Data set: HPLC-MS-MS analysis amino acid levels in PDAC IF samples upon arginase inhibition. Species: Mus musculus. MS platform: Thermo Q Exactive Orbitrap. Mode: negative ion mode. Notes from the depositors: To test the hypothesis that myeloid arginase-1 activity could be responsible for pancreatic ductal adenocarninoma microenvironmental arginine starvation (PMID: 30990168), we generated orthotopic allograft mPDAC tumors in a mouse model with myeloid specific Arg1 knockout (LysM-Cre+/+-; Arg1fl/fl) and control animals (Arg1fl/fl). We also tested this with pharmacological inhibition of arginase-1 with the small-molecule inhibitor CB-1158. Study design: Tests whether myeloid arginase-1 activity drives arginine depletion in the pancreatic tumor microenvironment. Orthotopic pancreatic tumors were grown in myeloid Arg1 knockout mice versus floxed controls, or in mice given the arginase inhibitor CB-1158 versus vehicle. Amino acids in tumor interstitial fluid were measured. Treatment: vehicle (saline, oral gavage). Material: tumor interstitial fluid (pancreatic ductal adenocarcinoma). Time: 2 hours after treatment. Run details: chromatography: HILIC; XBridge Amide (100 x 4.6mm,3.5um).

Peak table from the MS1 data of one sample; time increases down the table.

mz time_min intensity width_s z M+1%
437.310 3.18 3.9e4 8 - -
445.279 3.18 3.2e4 6 - -
341.180 3.18 3.2e4 12 - -
449.310 3.18 2.9e4 8 - -
435.294 3.18 2.7e4 8 - -
199.171 3.18 2.5e4 21 - -
271.228 3.18 2.1e4 14 - -
181.035 3.18 1.8e4 11 - -
316.018 3.20 4.0e5 9 1 9
473.283 3.20 3.7e5 16 1 31
321.211 3.20 3.1e5 11 1 19
367.232 3.20 3.1e5 10 1 19
381.247 3.20 2.6e5 11 1 23
351.221 3.20 2.1e5 11 1 21
347.187 3.20 1.6e5 9 1 20
159.939 3.20 9.4e4 43 - -
409.279 3.20 8.1e4 11 - -
479.321 3.20 7.7e4 8 1 41
156.998 3.20 7.3e4 21 - -
365.237 3.20 7.2e4 9 - -
423.294 3.20 5.8e4 9 - -
261.058 3.20 5.7e4 9 - -
61.020 3.20 4.5e4 9 - -
403.232 3.20 4.4e4 12 - -
462.964 3.20 4.3e4 8 - -
407.263 3.20 3.9e4 8 - -
463.289 3.20 3.8e4 6 - -
285.271 3.20 3.7e4 18 - -
379.231 3.20 3.4e4 8 - -
217.012 3.20 3.2e4 133 - -
220.147 3.20 3.0e4 9 - -
119.040 3.20 2.4e4 41 - -
337.206 3.23 6.9e5 20 - -
240.059 3.23 6.5e5 13 1 9
314.078 3.23 6.4e5 10 - -
265.075 3.23 6.3e5 20 1 10
241.057 3.23 5.0e5 13 - -
166.041 3.23 4.5e5 13 1 6
315.075 3.23 4.0e5 10 1 15
225.062 3.23 3.4e5 12 - -
